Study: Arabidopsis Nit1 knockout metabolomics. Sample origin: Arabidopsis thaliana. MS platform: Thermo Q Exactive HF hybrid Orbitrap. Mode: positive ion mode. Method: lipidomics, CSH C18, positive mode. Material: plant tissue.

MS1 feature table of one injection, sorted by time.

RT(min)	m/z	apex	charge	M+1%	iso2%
9.80	708.6667	8.0e5	1	60	-
9.82	681.5598	5.9e5	1	50	-
9.83	817.7601	4.6e6	1	70	-
9.83	857.7524	4.3e6	1	72	24
9.83	834.7869	2.2e6	1	58	-
9.83	676.6044	1.6e6	1	49	-
9.83	674.5969	1.6e6	-	-	-
9.83	381.3521	8.2e5	1	27	-
9.83	213.1954	7.7e5	2	23	-
9.83	879.8083	6.1e5	-	-	-
9.83	880.8216	6.0e5	1	48	-
9.83	966.8260	5.8e5	1	89	-
9.85	673.5933	3.0e6	-	-	-
9.85	819.7672	9.4e5	1	27	-
9.86	682.6514	5.6e6	1	51	16
9.86	279.2322	7.3e5	-	-	-
9.86	1022.8917	9.5e5	1	65	22
9.87	279.1528	8.4e5	-	-	-
9.88	817.6867	1.3e6	1	57	22
9.89	545.5092	3.0e6	1	47	9
9.89	687.6081	2.0e6	1	42	14
9.89	711.5494	9.8e5	1	48	-
9.89	350.2549	7.5e5	-	-	-
9.89	257.2267	1.5e6	-	-	-
9.89	271.2425	1.3e6	-	-	-
9.89	172.6517	9.0e5	-	-	-
9.89	311.2738	6.9e5	-	-	-
9.89	718.6521	6.6e5	1	64	-
9.89	255.2110	6.6e5	-	-	-
9.89	283.2423	6.1e5	-	-	-
9.89	172.6564	5.7e5	-	-	-
9.90	214.1013	1.1e6	-	-	-
9.90	325.2896	5.7e5	1	16	-
9.91	297.2582	3.8e6	1	28	-
9.91	808.5498	6.0e5	-	-	-
9.91	1144.3693	4.4e6	1	67	36
9.91	1143.3707	3.7e6	-	-	-
9.91	1142.3699	3.2e6	-	-	-
9.91	664.6040	2.8e6	1	50	5
9.91	369.3522	1.9e6	1	33	-
9.91	424.7941	9.0e5	2	48	-
9.91	669.5598	6.8e5	1	50	-
9.92	725.5644	9.9e5	1	61	-
9.93	203.1798	3.2e6	1	18	-
9.93	191.1797	2.3e6	1	12	-
9.93	217.1953	1.5e6	-	-	-
9.93	205.1955	1.1e6	1	20	-
9.93	327.3051	1.0e6	1	22	-
9.93	285.2582	9.2e5	1	27	-
9.93	299.2738	8.9e5	1	30	-
9.93	176.1556	7.5e5	-	-	-
9.93	177.1642	7.1e5	-	-	-
9.93	149.1328	6.9e5	-	-	-
9.93	231.2110	6.4e5	-	-	-
9.93	163.1483	6.1e5	-	-	-
9.93	135.1170	5.8e5	-	-	-
9.93	722.6828	7.0e5	1	53	28
9.98	214.0805	1.5e6	-	-	-
10.00	774.7138	2.5e6	1	51	15
10.00	477.4464	1.8e6	1	37	8
10.00	672.6304	1.2e6	1	51	15
10.00	817.6852	1.1e6	1	60	21
10.00	779.6691	9.9e5	1	65	21
10.00	684.6662	5.7e5	1	46	-
10.00	947.8206	5.7e5	1	48	-
10.01	545.5093	4.1e6	1	40	10
10.01	216.9232	7.3e5	-	-	-
10.01	413.2670	2.1e6	1	27	3
10.03	877.7271	2.0e6	1	63	19
10.06	872.7719	5.8e6	1	68	20
10.06	899.7909	2.5e6	1	38	9
10.06	839.6698	1.6e6	1	70	17
10.06	711.5976	1.5e6	1	19	-
10.06	846.7562	1.5e6	1	57	20
10.06	381.3522	1.5e6	1	31	-
10.06	903.7431	1.0e6	1	55	-
10.06	661.5934	6.2e5	1	46	-
10.09	898.7875	4.0e6	-	-	-
10.09	687.6092	3.1e6	1	58	21
10.09	327.3051	1.3e6	-	-	-
10.09	311.2739	1.3e6	-	-	-
10.09	279.2322	1.1e6	-	-	-
10.09	137.1327	6.8e5	-	-	-
10.11	670.6511	2.7e6	1	44	-
10.11	217.1953	2.0e6	1	26	-
10.11	339.3052	2.0e6	1	27	-
10.11	179.6593	1.0e6	-	-	-
10.11	193.1955	9.7e5	1	13	-
10.11	313.2894	9.1e5	-	-	-
10.11	690.6200	8.1e5	1	43	-
10.11	135.1170	7.9e5	-	-	-
10.11	179.6644	6.1e5	-	-	-
10.12	299.2738	3.9e6	1	30	-
10.12	203.1798	3.9e6	1	17	-
10.12	1022.8920	3.4e6	1	70	26
10.12	205.1955	1.7e6	-	-	-
10.12	219.2110	1.7e6	1	20	-
10.12	245.2269	1.7e6	-	-	-
10.12	747.6092	1.6e6	1	62	-
10.12	191.1796	1.6e6	-	-	-
10.12	271.2425	1.5e6	1	16	-
10.12	231.2110	1.5e6	1	14	-
10.12	177.1642	1.3e6	-	-	-
10.12	163.1483	1.3e6	-	-	-
10.12	784.5498	1.2e6	1	44	-
10.12	739.5811	1.2e6	1	40	10
10.12	285.2581	9.5e5	-	-	-
10.12	806.5351	8.5e5	-	-	-
10.12	189.1640	8.4e5	-	-	-
10.12	341.3209	8.4e5	-	-	-
10.12	175.1485	7.7e5	-	-	-
10.12	257.2268	7.7e5	-	-	-
10.12	161.1327	7.0e5	-	-	-
10.12	353.3209	6.3e5	-	-	-
10.12	229.1957	6.2e5	-	-	-
10.12	338.3423	6.1e5	-	-	-
10.12	147.1170	5.9e5	-	-	-
10.12	123.1170	5.9e5	-	-	-
10.12	233.2268	5.8e5	-	-	-
10.15	1027.8471	9.9e5	1	95	28
10.15	279.1529	8.6e5	-	-	-
10.15	924.8031	2.0e6	1	67	23
10.16	929.7587	7.4e5	1	64	-
10.17	681.6347	4.8e6	1	53	14
10.17	247.1670	5.5e5	-	-	-
10.18	214.1020	1.3e6	-	-	-
10.18	160.0231	6.0e5	-	-	-
10.18	214.1057	5.9e5	-	-	-
10.19	214.0804	1.7e6	-	-	-
10.20	131.1626	2.6e6	-	-	-
10.20	686.6463	5.3e6	1	47	13
10.20	413.2670	1.8e6	1	32	3
10.20	209.0812	1.5e6	1	12	-
10.20	759.6852	1.3e6	1	49	-
10.20	1019.7848	1.3e6	1	70	35
10.20	964.8500	1.0e6	1	58	27
10.20	226.9517	8.3e5	-	-	-
10.20	216.9231	6.4e5	-	-	-
10.21	755.7421	1.7e6	1	45	-
10.21	754.7299	1.6e6	-	-	-
10.21	795.7368	1.3e6	1	81	17
10.21	425.8021	8.1e5	2	49	-
10.26	675.6093	2.7e6	-	-	-
10.26	999.8143	1.6e6	1	79	27
10.26	749.6244	1.1e6	1	46	13
10.26	814.7448	9.7e5	1	81	-
10.27	994.8593	4.1e6	1	81	26
10.29	676.6124	1.5e6	1	30	-
10.29	700.6000	1.1e6	-	-	-
10.29	720.6678	1.1e6	1	59	-
10.29	247.2426	5.8e5	-	-	-
10.29	546.5123	3.5e6	-	-	-
10.29	173.1556	2.8e6	2	14	-
10.29	173.1604	1.8e6	2	13	-
10.29	173.4064	1.5e6	-	-	-
10.29	147.1171	1.5e6	-	-	-
10.29	1071.9852	1.1e6	1	92	34
10.29	173.4112	9.2e5	-	-	-
10.29	719.6486	6.9e5	-	-	-
10.31	161.1327	1.5e6	-	-	-
10.32	243.2111	1.2e6	-	-	-
10.32	135.1170	9.2e5	-	-	-
10.33	1000.8505	4.4e6	1	74	36
10.33	713.5642	1.5e6	-	-	-
10.33	175.1485	1.2e6	1	13	-
10.33	547.5156	8.4e5	-	-	-
10.33	1005.8047	6.3e5	1	72	-
10.33	692.7265	6.3e5	-	-	-
10.33	562.5352	6.1e5	1	53	-
10.33	463.4305	5.7e5	1	24	-
10.33	133.1013	5.7e5	-	-	-
10.33	845.7165	1.9e6	1	67	23
10.33	692.6906	1.4e6	-	-	-
10.35	299.2737	1.6e6	1	29	-
10.35	297.2581	1.6e6	1	31	-
10.35	257.2267	1.5e6	-	-	-
10.35	285.2580	1.3e6	-	-	-
10.35	271.2424	1.2e6	1	30	-
10.35	327.3050	1.1e6	-	-	-
10.35	404.7785	1.0e6	2	60	-
10.35	163.1483	9.7e5	-	-	-
10.35	784.5488	7.2e5	-	-	-
10.35	747.6817	6.3e5	1	52	-
10.35	425.8026	6.0e5	-	-	-
10.35	203.1798	3.5e6	1	21	-
10.35	369.3523	1.8e6	1	35	-
10.35	808.5500	1.7e6	1	53	26
10.35	666.6194	1.6e6	1	53	19
10.35	367.3365	1.6e6	1	32	-
10.35	217.1953	1.6e6	-	-	-
10.35	205.1955	1.3e6	1	13	-
10.35	710.6825	1.0e6	1	65	11
10.35	714.5676	7.6e5	-	-	-
10.35	189.1640	7.2e5	-	-	-
10.35	231.2110	7.2e5	-	-	-
10.35	245.2268	6.2e5	-	-	-
10.35	229.1955	5.7e5	-	-	-
10.35	325.2895	5.6e5	-	-	-
10.36	191.1796	2.3e6	1	18	-
10.36	177.1642	7.7e5	-	-	-
